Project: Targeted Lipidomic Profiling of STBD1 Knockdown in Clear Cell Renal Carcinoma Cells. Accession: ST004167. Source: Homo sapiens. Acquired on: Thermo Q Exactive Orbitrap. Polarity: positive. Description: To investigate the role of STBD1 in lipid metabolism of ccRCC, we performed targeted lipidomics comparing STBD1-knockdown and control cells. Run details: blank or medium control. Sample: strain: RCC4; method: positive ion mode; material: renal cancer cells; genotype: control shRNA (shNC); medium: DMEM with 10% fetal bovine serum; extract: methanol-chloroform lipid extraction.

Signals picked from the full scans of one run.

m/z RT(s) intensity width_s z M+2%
725.370 767 3.2e4 13 - -
727.369 767 2.7e4 11 - -
702.414 767 1.8e4 8 - -
385.350 767 1.8e4 42 - -
870.696 769 2.4e5 23 1 17
838.686 769 1.3e5 11 1 -
658.612 769 7.8e4 6 - -
848.694 769 6.5e4 8 1 -
905.671 769 6.1e4 13 1 -
973.657 769 3.0e4 10 - -
845.684 770 9.0e4 19 - -
772.275 770 6.5e4 7 - -
773.276 770 6.1e4 5 - -
892.677 770 4.1e4 15 1 -
818.664 770 3.4e4 18 1 -
822.678 774 1.5e5 8 1 17
800.699 774 5.7e4 7 - -
655.688 774 4.5e4 7 1 -
844.681 775 1.8e5 24 - -
721.508 775 1.9e4 8 - -
686.585 777 3.9e5 8 1 -
860.696 777 3.5e5 8 1 18
1318.235 777 2.7e5 5 - -
976.767 777 2.4e5 8 1 21
998.748 777 1.6e5 8 1 19
732.648 777 4.8e4 5 - -
647.645 777 2.8e4 6 - -
714.533 777 2.5e4 12 - -
749.750 779 1.7e5 8 1 -
692.667 779 1.7e5 6 1 -
735.734 779 1.5e5 8 1 -
706.683 779 1.2e5 6 - -
654.616 779 8.6e4 6 - -
839.720 779 7.2e4 6 - -
820.703 779 6.7e4 10 1 -
652.659 779 5.0e4 11 - -
227.128 779 4.3e4 52 - -
866.662 779 2.8e4 21 1 -
369.298 779 2.3e4 100 - -
225.185 779 2.1e4 59 - -
705.601 780 4.4e4 11 1 -
872.611 780 3.8e4 8 1 -
234.222 780 3.3e4 36 - -
369.264 780 2.2e4 39 - -
225.148 780 1.9e4 18 - -
863.877 780 1.9e4 18 - -
828.648 782 1.9e5 10 1 18
666.651 782 1.1e5 6 - -
660.569 782 9.9e4 8 1 -
680.666 782 9.7e4 6 1 -
723.734 782 8.2e4 6 - -
709.718 782 7.3e4 6 - -
896.710 782 7.0e4 29 1 -
745.766 782 6.5e4 6 1 -
283.190 782 5.7e4 60 - -
1028.614 782 4.3e4 6 - -
658.611 782 3.6e4 6 - -
264.269 782 3.5e4 8 - -
265.252 782 3.0e4 27 - -
356.279 782 2.6e4 15 - -
232.116 782 2.4e4 23 - -
254.248 782 2.3e4 26 - -
453.398 782 2.1e4 15 - -
256.300 782 2.1e4 15 - -
353.268 782 2.1e4 50 - -
534.561 782 1.9e4 16 - -
502.374 782 1.9e4 34 - -
221.190 782 1.9e4 34 - -
611.185 782 1.8e4 49 - -
650.641 783 3.4e5 11 1 -
902.667 783 2.8e5 8 1 -
892.638 783 2.0e5 8 1 42
473.265 783 7.6e4 13 1 -
833.676 783 6.8e4 6 - -
913.818 783 6.7e4 6 - -
919.660 783 6.1e4 6 1 -
1038.643 783 6.0e4 6 - -
502.317 783 6.0e4 8 - -
459.249 783 5.8e4 8 - -
679.719 783 5.4e4 62 - -
428.385 783 4.5e4 11 - -
380.337 783 2.8e4 13 - -
442.400 783 2.7e4 11 - -
257.138 783 2.2e4 29 - -
772.622 783 2.0e4 23 - -
325.237 783 1.9e4 29 - -
284.230 783 1.8e4 16 - -
802.633 785 3.0e5 10 1 17
696.627 785 1.0e5 8 1 -
824.615 785 1.0e5 8 1 -
846.595 785 5.5e4 10 1 -
674.646 785 3.0e4 11 - -
270.243 785 2.5e4 143 - -
807.542 790 1.0e5 7 1 -
686.585 790 9.6e4 7 - -
680.723 790 3.2e4 47 - -
291.195 790 2.4e4 10 - -
817.717 791 2.0e5 16 1 18
905.264 791 1.7e5 6 - -
621.702 791 8.2e4 5 - -
220.935 791 6.7e4 171 - -
424.897 791 5.2e4 196 - -
261.131 791 3.9e4 190 - -
498.901 791 3.0e4 97 - -
353.112 791 3.0e4 202 - -
234.185 791 2.5e4 29 - -
313.201 791 2.5e4 18 - -
443.335 791 2.4e4 35 - -
686.555 791 2.2e4 103 - -
432.281 791 1.9e4 26 - -
383.279 791 1.9e4 29 - -
220.133 791 1.8e4 18 - -
692.835 791 1.8e4 21 - -
388.254 791 1.8e4 90 - -
907.354 793 9.5e4 6 - -
226.811 793 5.4e4 6 - -
907.334 793 5.4e4 6 - -
396.409 793 5.1e4 31 - -
440.217 793 5.0e4 190 - -
834.718 793 4.5e4 11 1 -
891.231 793 4.0e4 6 - -
243.942 793 3.7e4 23 - -
251.164 793 2.9e4 11 - -
271.154 793 2.7e4 18 - -
477.380 793 2.6e4 34 - -
409.931 793 2.6e4 18 - -
404.839 793 2.4e4 21 - -
350.892 793 2.4e4 32 - -
354.895 793 2.4e4 187 - -
546.401 793 2.3e4 18 - -
300.253 793 2.3e4 27 - -
210.112 793 2.2e4 16 - -
792.814 793 2.2e4 49 - -
241.143 793 2.2e4 39 - -
808.703 793 1.9e4 14 - -
843.732 793 1.8e4 11 - -
418.880 793 1.8e4 14 - -
787.605 793 1.7e4 30 - -
690.507 795 2.4e4 149 - -
701.410 795 2.2e4 40 - -
223.205 795 1.9e4 19 - -
550.844 795 1.8e4 25 - -
641.671 796 3.4e4 6 - -
593.671 798 3.1e4 7 - -
862.712 799 1.4e5 7 1 -
688.601 799 8.4e4 7 1 -
840.732 799 6.2e4 7 - -
884.712 799 2.2e4 18 1 -
695.683 799 2.1e4 7 - -
848.695 803 6.0e4 8 - -
232.116 803 1.7e4 25 - -
652.659 804 2.8e5 8 1 13
852.670 804 9.6e4 7 1 18
904.684 804 6.7e4 7 1 -
894.655 804 5.7e4 7 1 -
716.654 806 2.5e4 8 - -
536.577 808 1.9e5 7 1 -
684.628 808 1.5e5 8 1 -
662.646 808 6.0e4 7 - -
644.635 808 5.3e4 8 - -
676.662 808 3.1e4 8 - -
691.745 809 1.3e5 8 1 -
807.543 809 5.3e4 8 1 -
690.638 809 3.6e4 7 - -
829.689 811 3.7e4 8 - -
618.620 813 2.2e5 7 1 -
848.696 813 1.9e5 7 1 -
636.630 813 1.9e5 7 1 -
826.715 813 6.7e4 7 1 -
808.704 813 3.9e4 7 - -
958.770 813 2.1e4 8 - -
688.623 814 3.1e4 7 - -
816.649 814 2.4e4 10 1 -
1002.783 816 3.1e4 7 - -
786.639 816 3.1e4 10 1 -
1024.765 816 2.8e4 7 - -
494.530 818 4.9e4 7 - -
536.577 821 1.1e5 8 - -
621.523 821 2.1e4 10 - -
1230.119 823 8.3e4 5 - -
804.686 823 1.7e4 22 1 -
663.533 824 2.9e5 8 1 13
673.575 824 1.8e5 8 1 13
1272.130 824 1.7e5 7 1 -
715.546 824 1.4e5 7 1 -
550.593 824 1.1e5 7 1 -
695.682 824 5.5e4 7 - -
705.518 824 5.2e4 7 - -
473.265 824 4.2e4 35 1 -
830.699 824 3.9e4 25 1 -
675.554 824 2.7e4 12 - -
689.549 824 2.2e4 8 - -
576.418 824 1.9e4 11 - -
416.865 824 1.8e4 28 - -
631.564 826 7.9e4 12 1 -
438.197 826 3.4e4 83 - -
788.653 826 2.4e4 12 1 -
699.590 828 5.8e4 8 1 -
964.901 829 3.5e5 8 1 26
845.880 829 9.5e4 7 1 -
614.819 829 2.6e4 21 - -
920.708 831 2.5e4 21 1 -
898.726 833 1.3e5 23 1 23
843.733 833 1.7e4 13 - -
638.645 834 9.7e4 7 - -
660.627 834 9.1e4 7 - -
846.695 834 5.3e4 20 1 -
894.692 834 4.4e4 11 1 -
850.710 834 4.3e4 6 - -
760.680 834 3.2e4 8 - -
299.185 834 1.9e4 30 - -
232.116 834 1.8e4 74 - -
872.711 836 2.0e5 20 1 23
413.266 836 1.0e5 318 - -
362.926 836 8.0e4 150 - -
965.253 836 6.1e4 5 - -
994.294 836 4.5e4 6 - -
328.256 836 3.9e4 10 - -
346.881 836 3.0e4 74 - -
208.133 836 2.8e4 10 - -
624.848 836 2.6e4 81 - -
201.148 836 2.6e4 20 - -
341.268 836 2.3e4 206 - -
330.264 836 2.2e4 34 - -
201.112 836 2.1e4 20 - -
790.559 836 2.1e4 15 - -
218.154 836 2.1e4 33 - -
325.273 836 2.0e4 146 - -
480.841 836 1.9e4 41 - -
758.223 836 1.8e4 28 - -
676.661 838 2.0e5 6 1 -
658.650 838 1.9e5 6 - -
856.679 838 5.0e4 10 1 -
352.246 838 3.7e4 18 - -
712.488 838 3.0e4 15 - -
253.180 838 2.7e4 18 - -
512.504 838 2.7e4 18 - -
357.227 838 2.4e4 31 - -
305.912 838 2.2e4 15 - -
248.164 838 2.2e4 11 - -
355.248 838 2.1e4 23 - -
328.248 838 2.0e4 13 - -
237.148 838 2.0e4 18 - -
746.565 838 1.9e4 30 - -
222.149 838 1.9e4 36 - -
760.824 838 1.9e4 18 - -
268.227 838 1.7e4 30 - -
327.201 839 2.3e4 20 - -
254.248 839 2.0e4 11 - -
686.203 839 1.8e4 25 - -
840.730 841 1.7e5 8 1 -
571.551 841 2.5e4 28 - -
429.319 841 2.1e4 33 - -
234.149 841 1.9e4 33 - -
419.315 841 1.9e4 13 - -
235.169 841 1.7e4 43 - -
862.711 842 3.7e5 8 1 17
751.766 842 2.9e5 6 1 -
694.682 842 2.6e5 6 1 -
737.750 842 1.9e5 6 1 -
708.698 842 1.3e5 5 - -
740.615 842 1.1e5 5 1 -
656.632 842 9.3e4 6 - -
822.719 842 7.9e4 8 - -
730.586 842 7.1e4 7 - -
811.786 842 6.2e4 145 1 -
614.624 842 5.8e4 7 - -
272.258 842 2.6e4 20 - -
576.418 842 2.1e4 8 - -
863.877 842 2.0e4 13 - -
251.237 842 1.9e4 21 - -
852.646 844 1.4e5 8 1 -
874.627 844 1.1e5 8 1 -
942.615 844 4.7e4 8 1 -
473.265 844 3.8e4 33 - -
577.519 844 3.8e4 16 - -
556.860 844 2.9e4 123 - -
603.535 844 2.4e4 16 - -
690.582 849 6.6e4 7 - -
695.538 849 3.1e4 7 - -
711.513 849 3.1e4 7 - -
502.970 852 2.6e4 7 - -
796.668 855 2.1e4 7 - -
700.659 859 1.2e5 7 1 -
678.677 859 1.0e5 7 1 -
864.728 860 9.5e4 8 1 -
960.785 860 8.9e4 7 1 -
719.776 860 5.5e4 7 1 -
842.745 860 4.1e4 7 - -
593.671 860 2.1e4 7 - -
612.645 862 3.0e5 8 1 12
686.643 862 5.4e4 7 - -
817.611 862 3.8e4 7 1 -
712.624 862 3.1e4 7 - -
986.800 864 8.7e4 8 1 -
690.617 864 7.3e4 7 1 -
217.105 864 3.3e4 61 - -
634.650 864 2.7e4 5 - -
982.786 865 2.0e4 7 - -
721.508 867 2.1e4 33 - -
718.669 869 2.1e4 7 - -
701.410 869 1.8e4 35 - -
564.609 870 1.4e5 7 1 -
686.643 872 1.7e5 7 1 11
646.650 872 7.4e4 7 1 -
664.661 872 7.3e4 7 - -
696.629 872 6.2e4 7 - -
413.324 872 2.0e4 102 - -
579.619 874 9.5e4 7 - -
369.352 874 3.8e4 11 - -
1053.300 875 1.3e5 6 - -
352.898 875 6.8e4 166 - -
399.308 875 3.3e4 105 - -
414.270 875 2.8e4 254 - -
220.169 875 2.5e4 10 - -
264.196 875 2.4e4 29 - -
404.839 875 2.3e4 16 - -
227.164 875 2.1e4 49 - -
206.154 875 2.0e4 13 - -
202.107 875 2.0e4 18 - -
226.951 877 2.4e5 224 - -
503.977 877 2.3e5 6 2 -
395.405 877 2.1e5 13 - -
278.893 877 7.5e4 150 - -
1040.272 877 6.7e4 6 1 -
685.551 877 4.2e4 158 - -
295.957 877 3.3e4 30 - -
243.123 877 3.3e4 44 - -
385.294 877 3.1e4 218 - -
258.097 877 2.9e4 8 - -
272.944 877 2.7e4 43 - -
672.526 877 2.7e4 10 - -
492.884 877 2.6e4 20 - -
263.200 877 2.4e4 10 - -
275.200 877 2.3e4 20 - -
219.211 877 2.3e4 13 - -
429.319 877 2.1e4 16 - -
659.514 877 1.9e4 77 - -
281.175 877 1.8e4 36 - -
437.876 877 1.8e4 43 - -
359.371 877 1.7e4 39 - -
522.561 879 1.3e5 7 - -
701.606 879 1.1e5 7 1 -
488.873 879 3.2e4 171 - -
447.904 879 1.9e4 31 - -
686.203 879 1.7e4 13 - -
727.621 882 5.8e4 8 - -
675.591 882 4.0e4 7 - -
578.624 884 2.2e5 7 1 -
765.616 885 1.8e4 6 - -
777.744 887 2.6e5 8 1 -
690.786 888 1.1e5 7 1 -
874.727 888 5.8e4 19 1 -
666.676 888 3.9e4 6 - -
926.758 888 2.8e4 21 1 -
605.551 888 1.7e4 54 - -
900.742 890 1.6e5 18 1 21
636.666 890 9.5e4 7 - -
922.724 890 2.5e4 16 1 -
858.696 893 7.5e4 8 1 -
903.662 893 3.6e4 5 - -
880.677 893 3.0e4 8 - -
902.658 893 2.7e4 7 - -
514.521 893 2.0e4 10 - -
678.676 895 1.6e5 7 1 -
660.666 895 1.6e5 7 1 -
592.640 895 3.3e4 25 - -
536.577 895 2.0e4 20 - -
527.528 897 4.3e4 16 2 -
473.265 898 5.8e4 23 1 -
453.168 898 5.2e4 26 1 -
422.303 898 3.2e4 116 1 -
721.508 898 1.7e4 21 - -
255.195 905 4.9e4 380 - -
285.206 905 3.3e4 21 - -
342.869 905 2.9e4 118 - -
271.190 905 2.5e4 103 - -
568.567 905 2.5e4 38 - -
482.856 905 2.3e4 57 - -
391.342 905 2.2e4 23 - -
356.352 905 2.0e4 26 - -
406.836 905 1.9e4 21 - -
284.910 905 1.9e4 76 - -
210.149 905 1.8e4 15 - -
579.619 906 1.6e5 6 - -
422.882 906 2.5e4 54 - -
201.112 906 2.0e4 46 - -
601.472 906 1.7e4 82 - -
510.010 908 5.1e4 8 - -
680.693 910 1.2e5 7 1 -
702.674 910 1.0e5 7 - -
746.700 911 3.2e4 7 - -
896.713 913 5.5e4 7 - -
898.716 913 3.7e4 12 - -
1443.010 913 2.0e4 8 - -
1425.979 913 1.8e4 12 1 -
729.637 920 7.3e4 10 - -
899.711 920 5.4e4 10 - -
877.784 921 5.9e4 7 1 -
755.653 921 4.1e4 7 - -
